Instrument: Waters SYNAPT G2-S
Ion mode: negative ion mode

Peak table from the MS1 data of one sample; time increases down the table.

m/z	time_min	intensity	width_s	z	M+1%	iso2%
315.101	1.44	1.2e3	21	-	-	-
804.361	1.44	1.1e3	13	-	-	-
719.272	1.44	1.0e3	19	-	-	-
566.197	1.44	1.0e3	21	-	-	-
736.376	1.44	1.0e3	13	-	-	-
667.256	1.44	9.3e2	5	-	-	-
599.271	1.44	8.9e2	12	1	41	-
316.107	1.44	7.5e2	8	-	-	-
752.345	1.44	7.5e2	4	-	-	-
562.184	1.44	5.4e2	18	-	-	-
584.303	1.44	4.9e2	8	-	-	-
1031.433	1.44	4.0e2	15	-	-	-
896.470	1.44	3.8e2	15	-	-	-
341.122	1.44	3.6e2	21	-	-	-
445.199	1.44	3.6e2	6	-	-	-
715.259	1.44	3.5e2	19	-	-	-
810.379	1.45	1.7e3	10	-	-	-
743.394	1.45	8.2e2	9	1	32	-
650.158	1.45	5.9e2	19	-	-	-
340.014	1.45	5.2e2	24	-	-	-
237.871	1.45	3.9e2	21	-	-	-
564.182	1.45	3.8e2	14	-	-	-
659.309	1.45	3.7e2	10	-	-	-
325.107	1.47	6.9e2	9	-	-	-
549.094	1.47	5.6e2	17	-	-	-
776.176	1.47	5.0e2	13	-	-	-
487.125	1.50	2.5e3	21	-	-	-
555.112	1.50	1.2e3	19	-	-	-
326.000	1.50	6.6e2	21	-	-	-
708.189	1.50	6.4e2	15	-	-	-
409.108	1.50	5.6e2	22	-	-	-
481.108	1.52	8.8e2	21	1	41	-
709.195	1.52	5.5e2	14	-	-	-
261.049	1.52	5.0e2	23	-	-	-
279.994	1.52	4.8e2	8	-	-	-
787.260	1.52	4.6e2	17	-	-	-
565.069	1.52	4.4e2	16	-	-	-
295.127	1.53	1.2e3	7	-	-	-
142.051	1.53	1.0e3	4	-	-	-
190.043	1.53	9.2e2	23	-	-	-
556.125	1.53	6.7e2	6	-	-	-
624.104	1.53	4.4e2	5	-	-	-
250.017	1.53	4.2e2	13	-	-	-
635.190	1.53	4.1e2	8	-	-	-
356.126	1.53	3.9e2	7	-	-	-
403.046	1.53	3.9e2	12	-	-	-
448.196	1.53	3.8e2	11	-	-	-
1031.444	1.53	3.5e2	12	1	98	-
419.138	1.55	3.7e3	21	-	-	-
188.046	1.55	2.6e3	23	-	-	-
335.060	1.55	2.5e3	9	1	11	-
583.298	1.55	1.4e3	5	-	-	-
794.285	1.55	9.8e2	6	-	-	-
878.365	1.55	8.7e2	19	-	-	-
895.466	1.55	7.9e2	4	-	-	-
281.002	1.55	7.0e2	19	-	-	-
556.118	1.55	6.7e2	8	-	-	-
582.170	1.55	6.2e2	6	-	-	-
557.132	1.55	6.2e2	4	-	-	-
735.244	1.55	5.1e2	16	-	-	-
720.279	1.55	5.1e2	7	-	-	-
862.272	1.55	4.9e2	6	-	-	-
702.172	1.55	4.6e2	20	-	-	-
245.895	1.55	3.9e2	23	-	-	-
425.089	1.55	3.4e2	9	-	-	-
351.151	1.57	3.3e3	22	1	19	-
742.391	1.57	2.5e3	5	-	-	-
725.289	1.57	1.7e3	19	-	-	-
726.296	1.57	1.6e3	6	1	27	-
488.135	1.57	1.6e3	9	-	-	-
641.209	1.57	1.4e3	9	1	22	-
963.457	1.57	8.8e2	3	-	-	-
879.372	1.57	8.4e2	5	-	-	-
494.197	1.57	7.4e2	5	-	-	-
793.276	1.57	7.4e2	20	-	-	-
567.203	1.57	7.0e2	11	-	-	-
811.383	1.57	6.9e2	4	-	-	-
889.452	1.57	6.3e2	11	-	-	-
325.032	1.57	6.0e2	7	-	-	-
872.349	1.57	5.2e2	5	-	-	-
957.435	1.57	5.1e2	16	-	-	-
186.022	1.57	4.5e2	25	-	-	-
356.965	1.57	4.1e2	10	-	-	-
788.267	1.57	3.9e2	9	-	-	-
232.028	1.57	3.9e2	18	-	-	-
946.351	1.57	3.5e2	18	1	95	-
703.177	1.57	3.5e2	9	-	-	-
132.093	1.57	3.3e2	20	-	-	-
224.058	1.59	1.7e3	6	-	-	-
413.121	1.59	1.5e3	22	-	-	-
346.136	1.59	8.4e2	23	-	-	-
549.097	1.59	7.8e2	11	-	-	-
334.049	1.60	2.8e3	6	-	-	-
266.062	1.60	1.2e3	19	-	-	-
623.099	1.60	6.8e2	12	-	-	-
396.019	1.60	5.4e2	8	-	-	-
691.086	1.60	5.0e2	4	-	-	-
617.085	1.60	4.2e2	9	-	-	-
402.036	1.62	1.3e3	8	-	-	-
328.032	1.62	1.2e3	15	-	-	-
282.083	1.62	1.1e3	7	-	-	-
538.010	1.62	5.2e2	12	-	-	-
599.980	1.62	3.9e2	6	-	-	-
361.050	1.62	3.7e2	14	-	-	-
339.069	1.62	3.5e2	17	-	-	-
166.910	1.64	7.9e2	38	-	-	-
470.023	1.64	6.8e2	7	-	-	-
464.006	1.64	5.3e2	19	-	-	-
172.061	1.70	8.3e2	6	-	-	-
514.892	1.70	6.8e2	33	-	-	-
184.877	1.70	4.3e2	32	-	-	-
244.887	1.72	5.5e2	33	-	-	-
538.014	1.72	3.7e2	12	-	-	-
228.893	1.73	5.3e2	9	-	-	-
398.868	1.73	4.6e2	11	-	-	-
244.879	1.73	3.6e2	9	-	-	-
227.884	1.73	3.3e2	18	-	-	-
237.091	1.75	2.1e3	10	-	-	-
351.059	1.75	5.7e2	8	-	-	-
518.872	1.75	5.1e2	15	-	-	-
254.928	1.75	4.6e2	11	-	-	-
306.918	1.75	4.2e2	30	-	-	-
271.874	1.77	6.2e2	11	-	-	-
272.882	1.77	5.5e2	14	-	-	-
310.930	1.79	1.2e3	42	-	-	-
218.982	1.79	4.2e2	32	-	-	-
145.051	1.80	1.4e3	7	-	-	-
213.038	1.80	5.2e2	11	-	-	-
421.810	1.80	4.3e2	9	-	-	-
238.931	1.80	4.1e2	32	-	-	-
164.928	1.80	3.6e2	27	-	-	-
292.986	1.80	3.4e2	15	-	-	-
251.079	1.82	4.9e2	8	-	-	-
475.836	1.82	3.6e2	36	-	-	-
361.013	1.82	3.6e2	6	-	-	-
150.916	1.84	7.1e2	35	-	-	-
407.849	1.84	4.4e2	11	-	-	-
339.032	1.84	4.3e2	8	-	-	-
240.910	1.87	5.2e2	28	-	-	-
232.926	1.87	3.6e2	18	-	-	-
242.943	1.88	2.0e3	52	-	-	-
244.884	1.88	7.4e2	8	-	-	-
271.038	1.88	4.8e2	5	-	-	-
397.859	1.88	3.9e2	25	-	-	-
190.928	1.88	3.9e2	33	-	-	-
279.856	1.88	3.4e2	34	-	-	-
130.966	1.90	1.6e3	43	-	-	-
384.934	1.90	1.5e3	35	-	-	-
452.921	1.90	1.4e3	33	1	12	-
446.905	1.90	8.2e2	11	-	-	-
322.908	1.90	6.0e2	5	-	-	-
586.854	1.90	4.5e2	21	-	-	-
148.900	1.90	4.3e2	26	-	-	-
254.925	1.92	8.7e2	9	-	-	-
588.894	1.92	6.6e2	15	-	-	-
382.894	1.92	4.7e2	19	-	-	-
466.853	1.92	4.3e2	30	-	-	-
592.871	1.92	3.3e2	21	-	-	-
316.947	1.93	2.6e3	37	-	-	-
520.908	1.93	9.5e2	26	-	-	-
330.880	1.93	6.3e2	27	-	-	-
194.905	1.95	1.1e3	39	-	-	-
304.914	1.95	6.6e2	22	-	-	-
430.839	1.95	3.7e2	18	-	-	-
248.960	1.97	3.7e3	54	-	-	-
378.917	1.97	1.3e3	38	-	-	-
450.882	1.97	6.1e2	29	-	-	-
534.841	1.97	4.8e2	19	-	-	-
298.942	1.97	4.8e2	23	-	-	-
226.877	1.97	4.6e2	26	-	-	-
303.846	1.97	4.0e2	54	-	-	-
180.973	1.99	1.8e3	57	-	-	-
398.865	1.99	5.5e2	22	-	-	-
360.913	1.99	5.0e2	32	-	-	-
602.830	1.99	4.5e2	8	-	-	-
582.879	1.99	4.3e2	29	-	-	-
340.866	1.99	4.3e2	28	-	-	-
224.939	2.00	6.6e2	29	-	-	-
435.853	2.00	5.1e2	7	-	-	-
322.913	2.00	4.7e2	19	-	-	-
244.879	2.00	3.8e2	12	-	-	-
518.868	2.02	6.9e2	14	-	-	-
456.897	2.02	4.4e2	23	-	-	-
102.957	2.05	4.6e2	51	-	-	-
305.050	2.07	3.7e2	10	-	-	-
351.055	2.08	6.8e2	8	-	-	-
186.929	2.08	5.4e2	21	-	-	-
639.973	2.08	3.7e2	11	-	-	-
588.897	2.10	5.4e2	11	-	-	-
425.992	2.13	4.1e2	19	-	-	-
701.950	2.13	3.9e2	9	-	-	-
211.908	2.13	3.8e2	47	-	-	-
232.922	2.15	3.7e2	13	-	-	-
341.867	2.19	3.5e2	13	-	-	-
238.871	2.19	3.3e2	38	-	-	-
254.917	2.20	5.8e2	12	-	-	-
359.982	2.20	4.0e2	14	-	-	-
436.020	2.23	3.3e3	37	-	-	-
488.110	2.25	6.4e2	16	-	-	-
441.981	2.25	5.0e2	9	-	-	-
617.068	2.25	4.4e2	12	-	-	-
639.980	2.27	8.1e2	15	-	-	-
759.055	2.28	6.6e2	33	-	-	-
441.025	2.28	5.4e2	9	-	-	-
89.025	2.28	3.9e2	15	-	-	-
497.990	2.30	1.2e3	31	-	-	-
134.048	2.30	1.0e3	8	-	-	-
470.128	2.30	3.9e2	8	-	-	-
266.089	2.30	3.6e2	13	-	-	-
162.893	2.32	4.4e2	24	-	-	-
358.004	2.33	4.5e2	12	-	-	-
267.096	2.37	7.1e2	6	-	-	-
707.969	2.37	5.3e2	23	-	-	-
565.977	2.41	7.6e2	33	-	-	-
373.999	2.41	4.1e2	13	-	-	-
633.965	2.43	6.0e2	31	-	-	-
504.007	2.45	1.6e3	37	-	-	-
639.983	2.45	7.7e2	17	-	-	-
339.128	2.45	5.9e2	7	-	-	-
208.065	2.45	4.3e2	8	-	-	-
571.994	2.47	1.2e3	39	-	-	-
437.023	2.48	6.1e2	16	-	-	-
284.031	2.48	5.1e2	13	-	-	-
271.875	2.50	5.3e2	4	-	-	-
365.134	2.50	3.4e2	5	-	-	-
821.022	2.50	3.4e2	10	-	-	-
373.991	2.52	5.8e2	11	-	-	-
430.003	2.53	1.1e3	30	-	-	-
296.100	2.53	5.1e2	8	-	-	-
244.883	2.53	4.7e2	4	-	-	-
362.016	2.55	1.9e3	34	1	16	-
617.063	2.55	1.1e3	13	1	32	-
295.032	2.55	7.7e2	35	-	-	-
89.025	2.55	4.6e2	12	-	-	-
284.001	2.55	4.5e2	15	-	-	-
359.984	2.55	4.5e2	16	-	-	-
623.080	2.57	2.6e3	14	1	23	-
691.067	2.57	1.4e3	18	1	22	-
549.077	2.57	1.2e3	8	1	28	-
310.001	2.57	6.3e2	32	-	-	-
301.049	2.57	4.2e2	9	-	-	-
313.978	2.57	4.1e2	8	-	-	-
358.976	2.57	3.4e2	14	-	-	-
793.240	2.60	3.4e3	5	1	48	-
103.056	2.60	3.2e3	8	1	14	-
222.030	2.60	3.0e3	15	1	10	38
532.175	2.60	2.5e3	5	1	26	-
742.152	2.60	2.2e3	8	1	36	-
912.311	2.60	2.1e3	5	1	46	-
72.009	2.60	1.9e3	8	-	-	-
481.090	2.60	1.8e3	9	1	32	-
861.227	2.60	1.8e3	6	1	34	-
600.163	2.60	1.4e3	7	1	26	-
980.299	2.60	1.2e3	5	1	49	-
429.075	2.60	1.2e3	8	1	18	-
668.149	2.60	1.2e3	7	1	22	-
548.148	2.60	1.2e3	5	-	-	-
810.140	2.60	9.1e2	10	1	47	-
787.222	2.60	9.0e2	5	-	-	-
266.071	2.60	6.4e2	8	-	-	-
997.201	2.60	6.2e2	6	1	70	-
493.063	2.60	6.0e2	5	-	-	-
384.078	2.60	5.8e2	7	-	-	-
930.216	2.60	5.8e2	5	-	-	-
408.958	2.60	5.4e2	12	1	28	-
878.133	2.60	4.9e2	9	-	-	-
477.078	2.60	4.5e2	9	-	-	-
596.150	2.60	3.8e2	10	-	-	-
403.072	2.60	3.7e2	8	-	-	-
367.108	2.60	3.7e2	6	-	-	-
616.134	2.60	3.4e2	5	-	-	-
276.085	2.61	2.4e3	21	1	17	-
405.163	2.61	1.5e3	9	1	26	-
736.137	2.61	9.1e2	9	1	34	-
284.028	2.61	8.6e2	8	-	-	-
1048.283	2.61	7.8e2	4	-	-	-
719.235	2.61	7.6e2	5	-	-	-
804.121	2.61	5.7e2	9	-	-	-
263.996	2.61	5.5e2	29	-	-	-
664.136	2.61	5.2e2	6	-	-	-
923.200	2.61	4.1e2	6	-	-	-
872.111	2.61	4.1e2	5	-	-	-
827.038	2.61	3.9e2	7	-	-	-
753.042	2.61	3.7e2	10	-	-	-
411.088	2.61	3.5e2	8	-	-	-
390.081	2.63	2.6e3	6	1	15	-
300.046	2.63	1.9e3	37	-	-	-
685.050	2.63	5.9e2	18	-	-	-
545.063	2.63	4.8e2	19	-	-	-
306.003	2.63	3.8e2	19	-	-	-
390.947	2.63	3.5e2	18	-	-	-
412.063	2.65	1.2e3	7	-	-	-
309.109	2.67	6.6e2	4	-	-	-
707.971	2.67	4.2e2	11	-	-	-
128.036	2.67	4.1e2	6	-	-	-
399.079	2.67	4.0e2	6	-	-	-
331.090	2.68	8.6e2	4	-	-	-
330.879	2.68	3.8e2	8	-	-	-
385.874	2.70	3.9e2	8	-	-	-
508.063	2.72	4.2e2	5	-	-	-
244.888	2.72	3.9e2	18	-	-	-
360.912	2.73	3.8e2	8	-	-	-
258.042	2.73	3.7e2	10	-	-	-
202.017	2.73	3.4e2	10	-	-	-
267.074	2.75	8.4e2	6	-	-	-
514.889	2.78	5.4e2	9	-	-	-
254.917	2.81	6.2e2	20	-	-	-
571.128	2.83	1.7e3	4	-	-	-
303.847	2.83	4.2e2	16	-	-	-
466.889	2.83	3.4e2	19	-	-	-
341.866	2.83	3.4e2	16	-	-	-
650.867	2.85	3.9e2	6	-	-	-
582.877	2.87	4.7e2	10	-	-	-
209.990	2.90	8.4e2	7	-	-	-
271.076	2.90	7.9e2	4	-	-	-
243.880	2.92	2.2e3	212	-	-	-
442.073	2.92	7.5e2	3	-	-	-
322.903	2.93	3.5e2	19	-	-	-
430.838	2.93	3.3e2	29	-	-	-
534.841	2.96	3.6e2	45	-	-	-
254.926	2.98	5.9e2	12	-	-	-
595.140	3.00	3.0e3	4	-	-	-
244.885	3.00	5.7e2	12	-	-	-
466.853	3.00	4.3e2	24	-	-	-
353.011	3.01	4.2e2	7	-	-	-
88.041	3.05	2.5e3	4	-	-	-
308.072	3.05	2.4e3	4	1	16	-
240.086	3.05	1.7e3	4	1	10	-
302.055	3.05	1.0e3	4	-	-	-
376.060	3.05	9.1e2	5	-	-	-
146.083	3.05	7.9e2	6	-	-	-
422.064	3.05	7.5e2	6	-	-	-
370.043	3.05	5.6e2	6	-	-	-
512.034	3.05	4.2e2	6	-	-	-
276.062	3.05	4.1e2	9	-	-	-
490.053	3.05	4.0e2	5	-	-	-
558.039	3.05	4.0e2	5	-	-	-
444.046	3.07	8.0e2	5	-	-	-
354.079	3.07	6.4e2	8	-	-	-
574.004	3.07	3.6e2	10	-	-	-
382.099	3.08	3.0e3	5	1	28	-
472.069	3.08	7.3e2	4	-	-	-
498.826	3.08	3.9e2	21	-	-	-
392.885	3.08	3.4e2	31	-	-	-
279.857	3.10	5.1e2	12	-	-	-
167.918	3.10	3.8e2	21	-	-	-
265.027	3.10	3.5e2	12	-	-	-
314.908	3.10	3.4e2	30	-	-	-
172.992	3.12	8.7e2	8	-	-	-
150.916	3.12	6.5e2	52	-	-	-
592.872	3.12	4.7e2	7	-	-	-
432.173	3.12	3.6e2	8	-	-	-
524.886	3.15	4.9e2	31	-	-	-
588.896	3.16	8.7e2	57	-	-	-
396.125	3.16	6.5e2	5	-	-	-
243.045	3.16	6.0e2	10	-	-	-
340.870	3.18	4.0e2	8	-	-	-
518.869	3.20	6.7e2	23	-	-	-
489.230	3.20	4.3e2	4	-	-	-
117.056	3.21	6.3e2	6	-	-	-
271.874	3.21	5.7e2	11	-	-	-
529.789	3.21	3.8e2	10	-	-	-
171.012	3.25	5.0e2	5	-	-	-
398.868	3.25	4.5e2	11	-	-	-
330.914	3.25	3.5e2	57	-	-	-
308.917	3.25	3.4e2	5	-	-	-
272.020	3.27	6.7e2	5	-	-	-
407.849	3.27	4.7e2	34	-	-	-
444.866	3.27	3.8e2	25	-	-	-
475.983	3.27	3.5e2	5	-	-	-
272.057	3.28	5.1e2	17	-	-	-
129.056	3.28	4.8e2	6	-	-	-
197.043	3.28	4.7e2	6	-	-	-
367.064	3.30	7.5e2	6	-	-	-
154.948	3.30	5.2e2	48	-	-	-
134.047	3.30	4.6e2	6	-	-	-
322.904	3.30	3.6e2	13	-	-	-
148.900	3.30	3.4e2	23	-	-	-
290.188	3.33	6.8e2	7	-	-	-
238.931	3.33	5.6e2	23	-	-	-
504.087	3.33	4.7e2	5	-	-	-
272.882	3.33	4.1e2	11	-	-	-
186.930	3.35	6.1e2	34	-	-	-
244.888	3.36	5.5e2	20	-	-	-
128.018	3.38	8.4e2	5	-	-	-
167.032	3.38	5.7e2	12	-	-	-
235.020	3.38	3.8e2	3	-	-	-
434.918	3.40	4.2e2	5	-	-	-
178.933	3.43	4.3e2	43	-	-	-
181.051	3.45	6.8e2	6	-	-	-
242.048	3.47	3.4e2	8	-	-	-
274.019	3.51	4.4e2	7	-	-	-
244.879	3.53	3.5e2	14	-	-	-
240.910	3.55	4.8e2	60	-	-	-
113.989	3.55	3.4e2	19	-	-	-
656.882	3.56	5.0e2	53	-	-	-
162.968	3.56	3.6e2	8	-	-	-
451.139	3.56	3.5e2	11	-	-	-
490.998	3.58	5.4e2	7	-	-	-
604.988	3.61	7.0e2	9	-	-	-
